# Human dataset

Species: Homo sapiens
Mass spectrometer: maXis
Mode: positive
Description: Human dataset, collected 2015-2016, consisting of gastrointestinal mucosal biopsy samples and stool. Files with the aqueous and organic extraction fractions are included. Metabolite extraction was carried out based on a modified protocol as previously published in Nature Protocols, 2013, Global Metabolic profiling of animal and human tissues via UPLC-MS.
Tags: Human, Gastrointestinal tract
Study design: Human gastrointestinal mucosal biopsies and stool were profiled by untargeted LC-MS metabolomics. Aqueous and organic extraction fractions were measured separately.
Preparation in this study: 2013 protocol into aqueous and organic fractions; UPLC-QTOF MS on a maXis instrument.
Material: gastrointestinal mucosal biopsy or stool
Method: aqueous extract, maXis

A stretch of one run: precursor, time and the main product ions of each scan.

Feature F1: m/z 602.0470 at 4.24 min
284.133: 66; 256.177: 29; 249.130: 36; 226.154: 48; 213.091: 100; 207.114: 45; 201.121: 32; 187.106: 40; 186.090: 42; 129.102: 73; 127.091: 32; 120.080: 73; 110.069: 35; 91.054: 34

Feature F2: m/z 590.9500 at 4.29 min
249.107: 73; 231.095: 58; 227.070: 23; 221.130: 25; 197.130: 24; 185.072: 62; 181.113: 29; 170.047: 22; 148.061: 100; 143.120: 23; 130.049: 25; 129.102: 54; 120.080: 54; 110.071: 36

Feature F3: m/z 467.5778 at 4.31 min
452.251: 21; 322.188: 30; 209.102: 60; 201.126: 26; 185.054: 21; 181.108: 20; 178.130: 20; 166.089: 27; 145.058: 42; 141.062: 19; 129.100: 72; 120.080: 52; 111.076: 20; 110.070: 100

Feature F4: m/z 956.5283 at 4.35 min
956.526: 100; 628.353: 30; 609.323: 24; 591.323: 33; 526.295: 36; 510.260: 26; 440.256: 23; 439.251: 38; 341.178: 21; 340.191: 42; 330.201: 24; 241.119: 32; 197.125: 22; 110.071: 22

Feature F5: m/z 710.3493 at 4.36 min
257.118: 33; 249.109: 100; 242.148: 50; 240.097: 39; 231.096: 33; 225.121: 39; 208.099: 42; 201.126: 39; 187.054: 32; 148.059: 45; 131.117: 46; 129.100: 53; 120.083: 42; 102.052: 31

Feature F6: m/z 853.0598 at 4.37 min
768.881: 38; 466.135: 50; 465.127: 100; 431.142: 68; 408.109: 48; 402.239: 29; 357.173: 36; 305.100: 53; 292.077: 46; 256.125: 36; 235.059: 36; 185.095: 33; 157.096: 42; 104.053: 42

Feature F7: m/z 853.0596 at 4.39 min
465.130: 100; 431.142: 50; 408.115: 95; 402.244: 44; 374.184: 41; 339.164: 50; 305.103: 94; 292.080: 93; 242.113: 46; 240.134: 42; 227.097: 54; 208.103: 50; 129.102: 98; 104.051: 78

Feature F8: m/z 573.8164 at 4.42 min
573.815: 100; 568.290: 58; 518.288: 35; 517.277: 49; 496.300: 34; 425.221: 33; 320.185: 31; 311.178: 31; 245.130: 30; 219.134: 54; 217.135: 65; 201.119: 32; 120.079: 33; 110.069: 51

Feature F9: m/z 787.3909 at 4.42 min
414.203: 25; 297.121: 34; 295.161: 28; 270.142: 100; 200.104: 51; 189.086: 89; 187.109: 27; 169.061: 28; 161.093: 93; 159.111: 44; 159.074: 25; 147.074: 29; 136.072: 37; 129.102: 30

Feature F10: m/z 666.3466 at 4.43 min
622.033: 38; 574.337: 17; 540.013: 14; 513.794: 14; 494.266: 16; 318.174: 20; 205.097: 27; 188.071: 100; 187.102: 16; 183.151: 17; 159.094: 22; 143.114: 17; 129.102: 18; 116.062: 14

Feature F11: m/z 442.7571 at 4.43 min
441.206: 33; 229.120: 61; 226.155: 53; 213.086: 85; 202.128: 31; 201.124: 100; 191.081: 31; 185.092: 32; 183.112: 50; 155.078: 43; 143.079: 39; 129.101: 86; 127.085: 32; 104.052: 38

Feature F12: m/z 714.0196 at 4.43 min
471.324: 37; 364.151: 26; 346.142: 23; 320.124: 20; 284.123: 33; 277.118: 69; 250.126: 21; 249.123: 96; 226.155: 65; 213.087: 37; 207.112: 41; 147.112: 22; 129.101: 37; 120.080: 100

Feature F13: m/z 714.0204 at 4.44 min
642.390: 14; 471.324: 27; 407.156: 21; 364.148: 14; 320.124: 19; 284.125: 29; 277.118: 39; 249.122: 67; 235.108: 15; 226.155: 48; 213.086: 25; 207.114: 32; 129.102: 15; 120.080: 100

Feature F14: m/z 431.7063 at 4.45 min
400.160: 44; 382.183: 18; 285.197: 13; 285.134: 24; 257.141: 26; 235.118: 65; 212.115: 16; 207.123: 21; 201.125: 19; 166.060: 29; 121.084: 13; 120.080: 100; 110.071: 57; 106.051: 14

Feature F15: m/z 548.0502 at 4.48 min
365.234: 35; 296.126: 33; 280.143: 50; 249.123: 39; 237.134: 30; 209.100: 42; 201.125: 41; 183.113: 32; 173.128: 79; 169.098: 68; 147.111: 32; 141.102: 66; 120.080: 69; 110.072: 100

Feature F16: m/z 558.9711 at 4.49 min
423.238: 32; 280.141: 32; 255.136: 35; 237.142: 34; 223.153: 29; 201.124: 34; 188.073: 32; 187.146: 40; 185.126: 30; 169.095: 31; 156.077: 84; 129.103: 44; 120.081: 36; 110.071: 100

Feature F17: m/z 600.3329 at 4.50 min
551.263: 30; 489.259: 24; 283.140: 25; 270.180: 28; 213.089: 24; 207.109: 23; 201.123: 31; 183.147: 31; 171.114: 31; 143.115: 38; 130.084: 26; 129.101: 100; 120.079: 96; 110.070: 59

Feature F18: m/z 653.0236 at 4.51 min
548.279: 24; 389.238: 25; 312.174: 32; 240.129: 26; 181.134: 24; 147.105: 26; 141.102: 27; 141.066: 29; 136.074: 39; 130.103: 26; 130.053: 26; 129.101: 100; 120.077: 45; 110.073: 46

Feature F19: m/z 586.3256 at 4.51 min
529.254: 18; 452.214: 14; 355.160: 15; 311.207: 15; 276.169: 18; 233.163: 24; 227.103: 21; 226.118: 29; 187.068: 17; 186.085: 15; 155.084: 20; 129.101: 100; 120.080: 28; 110.068: 14

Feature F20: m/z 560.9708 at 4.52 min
356.144: 11; 350.220: 25; 251.151: 11; 237.135: 45; 220.108: 11; 209.137: 11; 205.097: 26; 189.074: 15; 188.070: 100; 166.060: 24; 159.090: 25; 146.060: 28; 129.103: 12; 110.070: 19

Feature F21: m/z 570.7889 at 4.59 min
240.130: 15; 235.126: 15; 227.100: 14; 211.138: 17; 201.087: 18; 186.127: 19; 173.094: 27; 157.091: 13; 155.081: 27; 147.112: 13; 130.104: 28; 129.102: 100; 127.086: 19; 120.079: 19

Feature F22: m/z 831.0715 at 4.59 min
731.870: 44; 484.221: 30; 256.165: 33; 244.163: 40; 243.139: 29; 230.145: 34; 227.099: 48; 226.118: 46; 200.105: 31; 199.107: 37; 129.103: 100; 121.090: 31; 120.078: 40; 101.069: 30

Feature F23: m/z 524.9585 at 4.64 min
299.175: 37; 261.160: 34; 240.131: 40; 233.164: 33; 216.135: 33; 199.073: 25; 173.128: 23; 171.082: 24; 136.074: 24; 129.103: 94; 121.087: 24; 120.080: 100; 115.049: 27; 110.070: 29

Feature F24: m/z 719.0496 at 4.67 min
517.246: 21; 498.289: 23; 430.180: 37; 244.133: 24; 227.103: 100; 226.154: 39; 226.121: 22; 201.124: 20; 199.110: 30; 185.095: 21; 183.153: 22; 155.083: 28; 129.102: 77; 120.079: 34

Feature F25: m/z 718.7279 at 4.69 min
467.245: 30; 341.152: 37; 242.192: 32; 227.107: 46; 226.162: 31; 226.127: 39; 213.091: 39; 199.109: 46; 187.107: 24; 165.102: 24; 155.086: 30; 136.078: 30; 129.105: 100; 120.084: 32

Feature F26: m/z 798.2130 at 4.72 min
430.206: 25; 355.162: 24; 339.206: 26; 311.224: 27; 309.195: 31; 244.132: 30; 227.110: 71; 226.127: 29; 199.114: 47; 159.080: 32; 155.085: 31; 129.106: 100; 120.083: 62; 110.074: 33

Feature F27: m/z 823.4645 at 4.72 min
430.205: 43; 330.231: 20; 329.228: 27; 311.219: 23; 230.154: 38; 228.173: 25; 227.106: 56; 216.139: 24; 213.091: 24; 199.111: 30; 186.091: 25; 155.086: 26; 129.104: 100; 120.084: 18

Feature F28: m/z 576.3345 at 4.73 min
237.131: 36; 199.110: 27; 191.120: 35; 186.127: 41; 185.169: 46; 166.064: 30; 159.095: 34; 157.143: 33; 129.105: 85; 129.069: 35; 121.084: 27; 120.083: 100; 110.073: 91; 102.060: 28

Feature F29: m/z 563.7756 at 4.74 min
400.172: 14; 285.141: 17; 265.124: 19; 238.132: 21; 237.127: 100; 235.124: 35; 207.127: 23; 192.105: 18; 174.098: 16; 166.063: 18; 136.077: 24; 129.106: 15; 120.084: 21; 110.073: 31

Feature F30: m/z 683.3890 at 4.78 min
622.044: 29; 548.351: 24; 525.336: 26; 454.273: 27; 389.261: 41; 304.176: 45; 227.107: 38; 199.109: 43; 155.084: 54; 137.081: 26; 136.080: 77; 130.107: 36; 129.104: 100; 119.051: 27

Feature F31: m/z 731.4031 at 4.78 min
725.387: 20; 325.184: 22; 242.122: 20; 230.158: 20; 229.125: 19; 227.112: 24; 226.160: 40; 219.134: 28; 187.072: 21; 130.110: 30; 129.103: 100; 127.088: 20; 120.084: 36; 110.073: 25

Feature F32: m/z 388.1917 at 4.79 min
382.174: 8; 382.148: 9; 285.134: 12; 257.142: 10; 236.119: 6; 235.118: 40; 212.119: 9; 207.125: 16; 166.060: 36; 162.103: 15; 121.083: 13; 120.080: 100; 110.071: 46; 103.053: 23

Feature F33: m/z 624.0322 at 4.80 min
624.033: 3; 622.029: 100; 558.018: 5; 541.008: 2; 540.004: 16; 477.988: 7; 475.993: 4; 455.986: 4; 415.971: 3; 413.977: 2; 393.969: 4; 331.954: 3

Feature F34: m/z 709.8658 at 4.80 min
451.262: 37; 261.163: 32; 237.134: 95; 234.173: 29; 233.162: 45; 220.110: 40; 201.085: 54; 187.070: 38; 166.066: 29; 159.087: 33; 130.052: 32; 129.102: 100; 120.077: 66; 110.069: 43

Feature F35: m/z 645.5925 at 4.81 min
350.216: 33; 237.134: 100; 223.154: 20; 220.105: 38; 209.140: 27; 201.125: 21; 186.123: 34; 183.112: 23; 175.109: 25; 166.060: 26; 159.092: 32; 129.100: 46; 120.080: 39; 110.072: 20

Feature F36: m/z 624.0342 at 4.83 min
624.036: 3; 622.030: 100; 558.015: 5; 541.005: 2; 540.006: 14; 477.989: 7; 475.994: 4; 455.990: 4; 415.971: 3; 413.976: 3; 393.971: 3; 351.961: 2

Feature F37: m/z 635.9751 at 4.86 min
584.307: 40; 451.275: 35; 351.219: 41; 308.173: 63; 254.145: 34; 237.134: 38; 212.102: 66; 201.121: 35; 159.087: 38; 157.142: 35; 157.080: 34; 156.075: 100; 129.102: 57; 110.070: 67

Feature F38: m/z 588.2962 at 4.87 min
480.224: 12; 306.147: 11; 262.124: 11; 260.088: 16; 251.152: 12; 249.122: 12; 226.150: 11; 209.103: 19; 181.108: 12; 166.086: 16; 129.101: 27; 121.084: 13; 120.080: 100; 110.070: 27

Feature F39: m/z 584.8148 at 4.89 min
393.222: 34; 365.225: 40; 280.143: 42; 251.152: 41; 209.099: 55; 187.145: 37; 181.108: 41; 173.129: 87; 169.097: 38; 138.091: 37; 129.101: 64; 128.106: 32; 120.079: 100; 110.070: 91

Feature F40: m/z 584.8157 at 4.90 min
506.297: 36; 494.272: 32; 393.220: 30; 298.140: 50; 280.138: 52; 209.100: 53; 201.122: 41; 187.141: 33; 173.129: 55; 169.100: 57; 141.104: 51; 129.101: 76; 120.080: 94; 110.071: 100

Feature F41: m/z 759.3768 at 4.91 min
324.169: 25; 295.133: 32; 277.119: 53; 242.152: 49; 203.099: 34; 199.111: 33; 187.068: 29; 167.087: 26; 155.080: 25; 136.073: 26; 131.117: 31; 129.102: 100; 120.084: 29; 110.072: 32

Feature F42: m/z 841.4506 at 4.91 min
547.290: 48; 484.247: 46; 350.217: 46; 336.150: 44; 245.075: 47; 238.129: 38; 237.134: 90; 227.100: 70; 226.123: 40; 220.102: 40; 199.105: 45; 183.114: 41; 141.099: 38; 129.101: 100

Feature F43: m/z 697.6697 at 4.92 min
335.129: 25; 286.170: 23; 284.167: 19; 227.103: 22; 201.126: 28; 199.104: 24; 183.108: 23; 181.098: 20; 156.078: 24; 155.084: 42; 136.075: 21; 129.103: 100; 120.078: 23; 110.069: 52

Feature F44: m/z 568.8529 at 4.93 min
227.105: 27; 226.162: 33; 215.102: 25; 213.088: 31; 177.111: 48; 155.097: 30; 150.061: 27; 144.077: 41; 136.074: 38; 133.085: 100; 129.102: 46; 120.080: 35; 110.070: 44; 102.068: 22

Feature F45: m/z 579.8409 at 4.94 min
328.159: 46; 265.158: 48; 227.104: 43; 226.148: 42; 215.100: 52; 210.116: 43; 209.102: 71; 187.105: 46; 177.111: 43; 144.073: 49; 143.119: 54; 129.101: 61; 120.080: 67; 110.071: 100

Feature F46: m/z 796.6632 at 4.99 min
768.330: 88; 637.292: 66; 460.226: 53; 407.241: 68; 283.139: 47; 280.129: 46; 254.149: 50; 229.123: 52; 212.104: 100; 169.132: 51; 157.131: 56; 129.100: 90; 110.070: 61; 104.054: 56

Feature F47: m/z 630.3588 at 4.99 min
630.361: 100; 574.314: 23; 568.282: 30; 450.752: 21; 382.710: 23; 332.162: 18; 320.177: 24; 314.158: 20; 237.132: 19; 217.132: 40; 201.124: 18; 173.127: 22; 129.103: 25; 110.071: 34

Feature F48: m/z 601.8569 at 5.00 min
401.246: 42; 235.101: 42; 231.148: 46; 227.102: 53; 226.154: 52; 199.101: 44; 197.140: 43; 177.108: 78; 166.087: 45; 144.075: 57; 143.117: 45; 133.084: 98; 129.102: 51; 110.072: 100

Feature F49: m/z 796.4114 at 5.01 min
769.313: 54; 768.339: 72; 476.250: 52; 368.177: 44; 308.167: 47; 258.119: 44; 227.103: 73; 216.102: 44; 199.107: 49; 183.111: 49; 169.134: 45; 157.098: 49; 129.102: 100; 110.069: 91

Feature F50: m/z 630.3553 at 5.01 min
630.352: 100; 576.350: 27; 494.795: 26; 494.312: 34; 465.272: 31; 262.150: 28; 217.131: 35; 217.085: 27; 213.089: 27; 185.138: 26; 173.128: 49; 166.057: 26; 129.101: 40; 120.080: 43

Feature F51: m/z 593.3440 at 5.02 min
532.238: 36; 413.166: 47; 309.193: 30; 294.181: 53; 242.115: 38; 231.093: 36; 227.103: 76; 213.089: 60; 199.106: 100; 185.086: 37; 155.083: 51; 133.083: 29; 129.102: 92; 120.081: 41

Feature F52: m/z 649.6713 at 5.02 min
606.358: 19; 485.240: 19; 469.210: 19; 433.200: 20; 285.162: 22; 283.137: 19; 241.126: 19; 228.132: 18; 201.122: 22; 171.113: 45; 143.117: 34; 129.102: 64; 120.078: 100; 110.071: 52

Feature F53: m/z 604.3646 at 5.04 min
569.314: 22; 251.138: 23; 209.101: 22; 195.083: 28; 177.113: 76; 159.096: 31; 155.098: 37; 146.098: 28; 133.086: 100; 131.073: 24; 129.101: 48; 124.081: 42; 110.071: 36; 102.067: 48

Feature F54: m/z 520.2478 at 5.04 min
400.160: 11; 382.188: 14; 285.136: 27; 257.141: 24; 238.125: 12; 237.124: 100; 235.119: 35; 207.124: 14; 192.100: 28; 174.089: 18; 166.060: 21; 136.074: 47; 120.079: 19; 110.072: 28

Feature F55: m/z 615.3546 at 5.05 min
613.282: 26; 249.154: 26; 231.161: 30; 202.125: 32; 201.114: 35; 185.087: 31; 177.113: 76; 167.096: 27; 166.087: 45; 144.077: 34; 136.064: 29; 133.086: 85; 129.103: 100; 120.078: 47

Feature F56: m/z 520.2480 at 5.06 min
382.184: 21; 285.138: 14; 265.117: 26; 238.124: 24; 237.123: 100; 235.118: 31; 193.096: 16; 192.102: 19; 174.092: 19; 166.062: 13; 136.075: 29; 129.101: 13; 120.080: 22; 110.070: 47

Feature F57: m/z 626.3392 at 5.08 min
624.029: 35; 623.030: 100; 559.014: 6; 542.011: 10; 541.012: 15; 540.011: 6; 479.001: 6; 238.119: 5; 201.125: 5; 177.109: 12; 155.099: 5; 133.086: 31; 129.102: 7; 102.065: 6

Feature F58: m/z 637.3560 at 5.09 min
602.004: 39; 283.167: 33; 221.133: 34; 183.102: 23; 177.106: 52; 175.086: 25; 166.087: 60; 144.074: 52; 133.081: 100; 129.098: 28; 124.076: 23; 120.079: 24; 110.067: 48; 102.062: 26

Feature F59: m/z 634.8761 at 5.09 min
523.252: 21; 213.084: 22; 209.100: 31; 195.077: 28; 186.083: 22; 177.109: 73; 173.125: 20; 157.122: 22; 144.075: 37; 133.083: 100; 129.102: 37; 120.073: 34; 110.070: 46; 102.063: 21

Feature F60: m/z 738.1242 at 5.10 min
471.258: 31; 451.253: 26; 350.204: 33; 226.149: 41; 213.157: 39; 213.078: 29; 212.099: 29; 203.134: 29; 187.071: 28; 181.093: 30; 169.131: 39; 159.084: 34; 129.098: 100; 110.069: 32

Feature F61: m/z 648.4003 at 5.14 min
536.238: 21; 241.126: 19; 227.107: 23; 213.092: 23; 177.114: 36; 172.083: 18; 155.098: 38; 146.098: 35; 134.091: 22; 133.088: 100; 129.103: 43; 124.081: 25; 110.072: 23; 102.067: 28

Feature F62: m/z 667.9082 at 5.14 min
622.030: 100; 540.025: 20; 321.188: 18; 287.144: 19; 229.154: 20; 226.160: 21; 221.153: 20; 213.094: 31; 177.115: 48; 166.093: 37; 146.100: 22; 144.076: 32; 133.086: 84; 129.104: 34

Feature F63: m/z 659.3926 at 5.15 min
343.201: 33; 188.108: 47; 187.116: 30; 181.060: 32; 177.114: 63; 175.099: 33; 173.097: 30; 168.111: 39; 166.096: 100; 136.075: 34; 133.088: 66; 129.101: 30; 124.080: 46; 110.075: 47

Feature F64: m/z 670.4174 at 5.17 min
622.039: 30; 201.126: 18; 188.114: 16; 186.095: 18; 177.114: 31; 159.108: 16; 155.102: 24; 146.095: 55; 144.078: 20; 133.088: 100; 129.105: 48; 120.083: 37; 110.074: 21; 102.069: 30

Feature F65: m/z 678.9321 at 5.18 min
227.108: 19; 226.163: 19; 221.142: 27; 187.107: 17; 183.120: 27; 177.116: 85; 174.061: 17; 166.092: 32; 155.102: 37; 144.079: 45; 133.089: 100; 129.106: 24; 110.073: 20; 102.071: 44

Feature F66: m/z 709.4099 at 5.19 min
373.226: 31; 356.122: 30; 353.696: 39; 268.178: 34; 251.162: 44; 227.117: 30; 215.153: 30; 171.120: 42; 155.092: 31; 145.105: 49; 132.107: 50; 129.111: 60; 110.076: 100; 102.058: 52

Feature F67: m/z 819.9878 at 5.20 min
772.469: 46; 315.141: 52; 313.197: 42; 251.165: 48; 240.147: 48; 237.145: 96; 223.121: 42; 199.119: 62; 166.097: 60; 159.099: 41; 136.084: 42; 129.108: 100; 120.088: 60; 110.077: 86

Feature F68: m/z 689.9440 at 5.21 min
226.131: 36; 199.137: 26; 198.135: 25; 197.137: 31; 177.121: 52; 166.097: 28; 155.101: 29; 136.082: 46; 133.093: 94; 129.106: 100; 129.080: 26; 124.089: 33; 120.087: 41; 102.070: 28

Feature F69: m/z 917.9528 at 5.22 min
297.209: 13; 245.146: 24; 230.127: 13; 227.116: 11; 226.131: 11; 223.121: 13; 218.152: 14; 217.150: 100; 212.115: 16; 172.125: 45; 169.106: 11; 166.096: 13; 136.083: 29; 129.110: 52

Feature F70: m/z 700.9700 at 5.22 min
520.275: 25; 295.203: 27; 260.125: 28; 221.149: 41; 215.149: 28; 177.121: 76; 166.103: 50; 155.107: 33; 144.083: 54; 136.081: 31; 133.093: 100; 129.109: 85; 124.088: 31; 120.089: 44

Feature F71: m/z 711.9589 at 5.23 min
300.137: 23; 260.121: 76; 242.164: 21; 215.151: 32; 201.134: 24; 187.155: 41; 186.133: 28; 149.084: 28; 136.083: 69; 129.109: 100; 120.088: 28; 110.077: 29; 104.057: 22; 102.060: 31

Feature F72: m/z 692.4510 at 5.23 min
258.120: 23; 245.142: 22; 243.149: 23; 217.149: 37; 215.152: 26; 212.115: 26; 199.119: 33; 197.144: 22; 168.112: 22; 155.093: 25; 136.083: 100; 133.092: 55; 129.110: 69; 120.087: 45

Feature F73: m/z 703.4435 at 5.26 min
602.363: 23; 401.180: 23; 304.132: 27; 260.121: 25; 240.144: 32; 228.177: 34; 201.133: 31; 187.151: 34; 149.080: 33; 136.083: 46; 133.091: 31; 129.108: 100; 110.074: 28; 104.057: 45

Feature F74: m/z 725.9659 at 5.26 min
329.162: 19; 240.142: 20; 231.107: 20; 221.148: 27; 214.118: 19; 177.122: 79; 175.109: 22; 166.098: 55; 146.100: 38; 144.085: 51; 133.091: 100; 129.107: 61; 120.087: 29; 110.075: 25

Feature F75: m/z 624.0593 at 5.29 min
624.060: 4; 622.056: 100; 558.042: 5; 540.029: 13; 478.010: 6; 476.016: 4; 456.007: 3; 415.990: 2; 413.997: 2; 393.988: 4; 351.976: 2; 331.968: 2

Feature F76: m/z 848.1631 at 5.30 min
325.197: 15; 297.201: 18; 245.139: 19; 227.110: 19; 226.126: 24; 223.115: 18; 218.146: 16; 217.144: 100; 212.110: 27; 172.120: 56; 166.091: 32; 136.080: 46; 129.106: 79; 120.084: 21

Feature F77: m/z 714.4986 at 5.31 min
260.113: 39; 240.141: 14; 240.104: 14; 215.146: 16; 201.130: 19; 187.149: 28; 186.130: 16; 159.097: 21; 157.101: 14; 136.079: 36; 129.106: 100; 120.084: 44; 110.075: 14; 104.055: 14

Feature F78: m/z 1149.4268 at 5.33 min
766.228: 50; 485.243: 68; 339.178: 55; 329.157: 36; 238.128: 38; 237.134: 47; 216.103: 46; 169.103: 37; 141.106: 39; 136.080: 76; 129.106: 100; 110.073: 39; 104.055: 36; 101.072: 36

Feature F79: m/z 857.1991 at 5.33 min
790.006: 26; 725.949: 24; 373.196: 28; 300.126: 24; 260.113: 100; 242.159: 24; 217.143: 30; 215.144: 33; 187.149: 46; 149.078: 26; 136.079: 36; 129.105: 92; 120.084: 33; 102.057: 24

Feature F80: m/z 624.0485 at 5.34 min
624.050: 3; 622.047: 100; 558.033: 5; 541.022: 2; 540.020: 15; 478.003: 6; 476.006: 4; 455.998: 4; 415.983: 2; 413.989: 2; 393.981: 4; 331.963: 2

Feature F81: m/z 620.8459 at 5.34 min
558.032: 31; 541.023: 10; 540.020: 100; 478.003: 40; 476.006: 19; 455.999: 17; 415.985: 15; 413.990: 15; 393.982: 25; 331.963: 13; 289.951: 10; 280.149: 18; 120.084: 14; 110.073: 15

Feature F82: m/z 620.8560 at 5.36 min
558.039: 43; 541.033: 14; 540.027: 100; 478.007: 41; 476.012: 23; 458.004: 10; 456.005: 20; 415.988: 19; 413.995: 22; 393.985: 25; 351.974: 12; 331.966: 15; 280.150: 12; 120.085: 11

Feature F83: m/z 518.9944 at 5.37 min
405.668: 15; 351.229: 16; 233.077: 17; 221.154: 20; 185.137: 14; 177.120: 75; 166.100: 15; 155.107: 15; 146.098: 40; 144.079: 20; 133.091: 100; 131.077: 20; 124.086: 26; 102.073: 77

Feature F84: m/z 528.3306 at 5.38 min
437.252: 33; 349.196: 20; 347.179: 21; 221.140: 32; 178.131: 31; 177.118: 84; 166.091: 41; 159.101: 29; 146.096: 39; 144.082: 63; 133.089: 100; 124.085: 35; 120.087: 18; 102.071: 64

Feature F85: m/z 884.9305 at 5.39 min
766.222: 16; 525.753: 16; 329.165: 18; 276.184: 18; 238.131: 17; 237.136: 37; 226.127: 18; 216.104: 19; 166.091: 43; 141.107: 16; 136.079: 100; 129.106: 49; 120.084: 51; 110.074: 42

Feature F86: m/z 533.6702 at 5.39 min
453.332: 14; 403.068: 17; 283.192: 19; 221.145: 18; 177.115: 49; 174.074: 15; 166.095: 30; 155.109: 17; 144.083: 42; 133.090: 100; 130.050: 19; 124.086: 20; 110.076: 31; 102.072: 24

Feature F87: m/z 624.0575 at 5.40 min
624.059: 3; 622.051: 100; 558.037: 5; 541.029: 2; 540.025: 15; 478.006: 6; 476.009: 4; 456.001: 3; 415.989: 3; 413.993: 2; 393.984: 3; 351.973: 2

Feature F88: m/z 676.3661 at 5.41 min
660.345: 48; 389.145: 70; 340.198: 50; 318.103: 72; 240.140: 71; 220.102: 68; 211.147: 46; 203.071: 51; 183.152: 100; 159.081: 62; 133.064: 57; 131.085: 62; 129.105: 85; 120.083: 93

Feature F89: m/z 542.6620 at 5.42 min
481.258: 16; 437.254: 26; 393.218: 24; 349.182: 17; 237.138: 18; 227.168: 18; 177.115: 75; 166.095: 18; 152.059: 17; 146.096: 41; 144.082: 40; 133.088: 100; 124.081: 47; 102.070: 23

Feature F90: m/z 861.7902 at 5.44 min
861.790: 67; 465.145: 33; 446.273: 43; 365.203: 32; 337.206: 23; 305.107: 31; 292.085: 32; 238.127: 22; 166.090: 51; 136.079: 100; 129.106: 69; 120.084: 90; 110.074: 63; 104.055: 33

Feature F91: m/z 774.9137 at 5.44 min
354.712: 11; 248.168: 28; 209.111: 12; 186.131: 14; 181.103: 14; 170.065: 11; 160.097: 11; 159.096: 100; 147.116: 17; 136.079: 29; 132.085: 13; 129.105: 53; 120.084: 20; 110.074: 21
